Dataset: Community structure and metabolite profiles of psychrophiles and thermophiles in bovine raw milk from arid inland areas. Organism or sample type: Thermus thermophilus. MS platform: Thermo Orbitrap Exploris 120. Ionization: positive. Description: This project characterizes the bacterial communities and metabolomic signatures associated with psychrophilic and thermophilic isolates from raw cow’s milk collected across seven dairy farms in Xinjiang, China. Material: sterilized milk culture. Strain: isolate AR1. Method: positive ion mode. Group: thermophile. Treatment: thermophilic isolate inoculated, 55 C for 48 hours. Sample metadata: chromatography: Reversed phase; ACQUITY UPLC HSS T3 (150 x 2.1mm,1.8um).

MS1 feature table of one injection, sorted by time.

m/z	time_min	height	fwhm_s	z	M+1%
114.9671	0.02	3.5e5	3	-	-
224.4652	0.02	1.7e5	2	-	-
235.9601	0.02	1.2e5	8	-	-
236.4605	0.02	7.7e4	1	-	-
108.0229	0.03	9.9e4	3	-	-
102.0129	0.03	6.8e4	3	-	-
234.4481	0.03	5.8e4	2	-	-
289.9373	0.03	4.9e4	4	-	-
212.9573	0.03	4.2e4	8	-	-
100.9320	0.04	1.2e5	2	-	-
250.4579	0.04	4.1e4	7	-	-
199.9755	0.05	4.8e4	3	-	-
126.9644	0.05	4.0e4	5	-	-
306.4243	0.07	4.7e4	8	-	-
244.9472	0.08	3.7e4	4	-	-
102.0128	0.08	4.8e4	3	-	-
201.9766	0.09	4.2e4	4	-	-
145.9858	0.09	3.8e4	5	-	-
182.9896	0.09	4.5e4	4	-	-
112.5200	0.11	1.6e5	3	-	-
668.1781	0.11	4.1e4	6	-	-
187.9850	0.12	4.3e4	5	-	-
100.5123	0.13	6.3e4	2	-	-
176.9532	0.13	3.8e4	15	-	-
163.9652	0.14	1.9e5	23	-	-
317.9003	0.14	1.1e5	18	-	-
117.9798	0.14	8.5e4	24	-	-
158.9724	0.14	7.9e4	3	-	-
451.8161	0.14	4.2e4	2	-	-
101.0118	0.14	2.3e5	7	-	-
165.9911	0.15	7.4e4	12	-	-
113.5185	0.15	5.2e4	16	-	-
112.9560	0.15	4.5e4	30	-	-
177.9721	0.15	4.2e4	1	-	-
313.9058	0.15	3.8e4	16	-	-
249.9136	0.15	1.5e5	13	-	-
101.0099	0.15	1.3e5	6	-	-
274.9018	0.15	8.1e4	24	-	-
150.0269	0.15	3.9e4	5	-	-
278.8974	0.16	3.2e5	21	-	-
158.9861	0.16	2.4e5	20	-	-
112.5200	0.16	2.0e5	5	-	-
299.9131	0.16	1.5e5	16	-	-
188.9789	0.16	1.2e5	20	-	-
136.4626	0.16	5.2e4	13	-	-
277.8987	0.16	4.3e4	23	-	-
254.8926	0.16	4.2e4	12	-	-
118.9599	0.16	3.7e4	14	-	-
299.8899	0.17	1.1e5	8	-	-
281.8761	0.17	6.4e4	11	-	-
201.9766	0.17	5.5e4	3	-	-
397.1915	0.17	4.3e4	18	-	-
167.9866	0.17	4.0e4	7	-	-
283.8765	0.17	5.7e4	11	-	-
275.8997	0.17	5.2e4	9	-	-
389.8153	0.17	4.1e4	10	-	-
250.9138	0.17	3.8e4	14	-	-
262.8578	0.17	3.8e4	7	-	-
179.9909	0.17	3.8e4	8	-	-
292.3762	0.17	2.1e5	12	-	-
142.9913	0.17	1.9e5	23	-	-
102.5086	0.17	1.8e5	11	-	-
243.8843	0.17	1.2e5	17	-	-
120.5257	0.17	9.3e4	11	-	-
278.4106	0.17	6.0e4	10	-	-
303.8946	0.17	5.9e4	8	-	-
282.8889	0.17	5.2e4	4	-	-
165.9628	0.17	3.9e4	12	-	-
280.8927	0.18	1.4e5	18	-	-
280.9158	0.18	9.7e4	26	3	26
217.0035	0.18	8.7e4	25	-	-
154.4749	0.18	6.4e4	8	-	-
291.3785	0.18	6.0e4	11	-	-
285.4188	0.18	5.8e4	4	-	-
471.7964	0.18	3.8e4	4	-	-
259.4022	0.18	1.3e5	8	2	26
280.8682	0.18	6.8e4	18	-	-
285.9110	0.18	6.0e4	19	-	-
150.4574	0.18	5.9e4	4	-	-
109.5153	0.18	4.1e4	2	-	-
267.3849	0.18	4.0e4	8	-	-
175.9420	0.18	3.9e4	2	-	-
133.9748	0.19	2.1e5	23	-	-
308.8879	0.19	1.8e5	10	-	-
177.9757	0.19	9.0e4	23	-	-
170.4696	0.19	8.0e4	10	-	-
102.0131	0.19	7.1e4	12	-	-
246.3706	0.19	6.5e4	10	-	-
254.3783	0.19	6.3e4	4	-	-
449.8151	0.19	4.2e4	7	-	-
205.9704	0.19	4.2e4	17	-	-
302.8868	0.19	3.8e4	7	-	-
194.9827	0.19	1.2e5	23	-	-
148.9586	0.19	8.3e4	16	-	-
256.9164	0.19	6.2e4	14	-	-
160.9838	0.19	4.6e4	15	-	-
119.9572	0.20	1.1e5	22	-	-
148.9710	0.20	7.5e4	14	-	-
281.9143	0.20	4.7e4	9	-	-
132.5313	0.20	4.5e4	12	-	-
190.9787	0.20	4.3e4	19	-	-
284.9113	0.20	3.8e5	17	-	-
158.9526	0.20	1.2e5	6	-	-
283.3709	0.20	9.9e4	10	-	-
104.1071	0.20	9.7e4	1	-	-
107.9505	0.20	7.6e4	6	-	-
292.8771	0.20	7.3e4	2	-	-
225.9870	0.20	4.1e4	15	-	-
119.5280	0.21	2.1e5	14	-	-
101.0116	0.21	2.0e5	2	-	-
266.8838	0.21	1.9e5	12	-	-
227.9832	0.21	1.8e5	29	-	-
169.9979	0.21	1.4e5	26	-	-
160.9657	0.21	1.3e5	31	-	-
273.8936	0.21	1.1e5	18	-	-
160.9599	0.21	6.6e4	26	-	-
159.9583	0.21	4.6e4	5	-	-
177.9720	0.21	4.5e4	5	-	-
187.9849	0.21	4.3e4	5	-	-
217.9987	0.21	2.7e5	19	-	-
117.9347	0.21	2.5e5	9	-	-
190.9882	0.21	3.9e4	22	-	-
261.8951	0.22	1.9e5	19	-	-
131.9699	0.22	6.0e4	7	-	-
258.4045	0.22	4.5e4	5	-	-
295.9191	0.22	4.4e4	15	-	-
231.9164	0.22	4.3e4	6	-	-
428.7991	0.22	3.9e4	4	-	-
255.3759	0.22	1.8e5	12	-	-
101.0117	0.22	1.6e5	2	-	-
174.9571	0.22	7.2e4	13	-	-
265.8867	0.22	6.2e4	11	-	-
570.7135	0.22	6.0e4	6	-	-
138.9910	0.22	5.9e4	8	-	-
287.9075	0.22	5.6e4	15	-	-
112.5200	0.23	1.5e5	4	-	-
125.9643	0.23	1.3e5	4	-	-
147.9707	0.23	1.2e5	13	-	-
197.9927	0.23	1.2e5	23	-	-
399.8386	0.23	3.8e4	14	-	-
236.9390	0.23	1.5e5	32	-	-
283.9111	0.23	1.3e5	25	-	-
114.9672	0.23	8.7e4	17	-	-
254.9158	0.23	6.4e4	16	-	-
208.4200	0.23	5.8e4	10	-	-
408.7882	0.23	5.4e4	22	-	-
250.3970	0.23	5.3e4	6	-	-
260.8862	0.23	5.0e4	12	-	-
245.8803	0.23	4.8e4	12	-	-
128.9712	0.24	2.0e5	26	-	-
235.8708	0.24	5.9e4	20	-	-
236.0093	0.24	4.8e4	8	-	-
112.0233	0.24	4.6e4	11	-	-
396.0871	0.24	3.8e4	17	-	-
297.9183	0.24	3.7e4	4	-	-
169.9776	0.24	3.5e5	26	-	-
111.9845	0.24	1.3e5	29	-	-
158.9707	0.24	1.2e5	6	-	-
189.0085	0.24	6.6e4	7	-	-
270.9104	0.24	5.8e4	10	-	-
118.9675	0.24	5.0e4	14	-	-
270.8869	0.25	1.0e5	23	-	-
256.8920	0.25	8.5e4	23	-	-
325.3478	0.25	5.4e4	4	-	-
376.8225	0.25	5.1e4	20	-	-
239.8893	0.25	1.0e5	18	-	-
425.7636	0.25	4.7e4	4	-	-
168.4723	0.25	4.3e4	12	-	-
225.9118	0.25	4.1e4	6	-	-
190.0038	0.26	1.8e5	22	-	-
100.9569	0.26	3.9e4	16	-	-
101.0119	0.26	1.8e5	6	-	-
158.9693	0.26	1.2e5	18	-	-
238.4629	0.26	3.9e4	7	-	-
256.9088	0.26	3.8e4	5	-	-
107.9505	0.27	8.4e4	19	-	-
200.9914	0.27	7.3e4	9	-	-
252.8864	0.27	6.2e4	9	-	-
188.9607	0.27	4.9e4	20	-	-
255.8768	0.27	4.1e4	3	-	-
238.4311	0.27	3.7e4	2	-	-
131.9669	0.27	6.4e4	8	-	-
112.5174	0.27	5.4e4	4	-	-
353.8334	0.28	6.3e4	12	-	-
668.1777	0.28	4.4e4	6	-	-
253.9080	0.28	1.3e5	19	-	-
125.9643	0.29	1.0e5	10	-	-
263.8907	0.29	6.9e4	16	-	-
594.1591	0.29	5.9e4	13	-	-
260.8952	0.29	8.2e4	13	-	-
331.8855	0.29	4.6e4	11	-	-
126.9556	0.30	4.1e4	19	-	-
286.9066	0.30	1.5e5	18	-	-
370.8356	0.30	1.4e5	21	-	-
301.8888	0.30	1.2e5	23	-	-
158.9534	0.30	1.1e5	8	-	-
127.9671	0.30	4.3e4	19	-	-
254.9496	0.31	8.4e4	3	-	-
135.9923	0.31	7.8e4	19	-	-
108.5176	0.32	7.5e4	14	-	-
